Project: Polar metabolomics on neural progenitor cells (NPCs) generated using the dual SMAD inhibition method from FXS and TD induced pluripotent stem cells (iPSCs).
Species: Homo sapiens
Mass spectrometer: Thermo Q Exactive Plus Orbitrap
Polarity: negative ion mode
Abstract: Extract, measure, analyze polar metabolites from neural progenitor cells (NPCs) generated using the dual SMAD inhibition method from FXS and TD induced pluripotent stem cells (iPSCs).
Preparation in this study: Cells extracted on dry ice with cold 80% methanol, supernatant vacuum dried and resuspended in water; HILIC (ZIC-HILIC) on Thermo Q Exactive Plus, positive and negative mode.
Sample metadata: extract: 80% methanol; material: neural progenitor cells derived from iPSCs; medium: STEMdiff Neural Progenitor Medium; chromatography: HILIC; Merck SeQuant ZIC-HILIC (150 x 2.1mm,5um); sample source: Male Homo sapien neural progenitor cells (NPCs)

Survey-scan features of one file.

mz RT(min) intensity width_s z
103.039 7.31 1.3e5 17 -
211.001 7.34 8.3e5 11 -
199.804 7.34 3.6e5 16 -
135.970 7.34 1.3e5 13 -
197.807 7.36 6.8e5 14 -
195.810 7.36 5.7e5 17 -
169.833 7.36 3.2e5 17 -
167.836 7.36 3.2e5 19 -
192.988 7.36 2.5e5 7 -
303.002 7.37 4.9e5 8 1
360.960 7.37 1.7e5 7 -
80.915 7.39 1.1e6 16 -
85.028 7.39 8.3e5 87 -
161.008 7.39 3.1e5 9 -
164.835 7.39 2.1e5 10 -
171.830 7.39 1.9e5 19 -
278.056 7.39 1.6e5 6 -
168.835 7.39 1.6e5 6 -
355.105 7.39 1.6e5 6 -
378.098 7.39 6.1e5 9 1
324.098 7.39 5.3e5 6 -
279.053 7.39 5.2e5 6 1
370.140 7.39 2.0e5 9 -
254.882 7.39 1.9e5 9 -
335.043 7.39 1.6e5 5 -
353.089 7.39 1.4e5 9 -
87.007 7.41 1.1e6 6 -
78.917 7.41 9.2e5 11 -
371.136 7.41 8.4e5 9 1
160.841 7.41 6.7e5 31 -
103.002 7.41 6.5e5 10 -
260.998 7.41 6.1e5 4 -
262.996 7.41 5.6e5 6 -
381.084 7.41 3.2e5 10 -
166.043 7.41 2.2e5 6 -
307.067 7.41 1.9e5 9 -
252.884 7.41 1.7e5 10 -
315.984 7.41 1.5e5 7 -
316.981 7.43 5.8e5 6 -
137.046 7.43 2.5e5 10 -
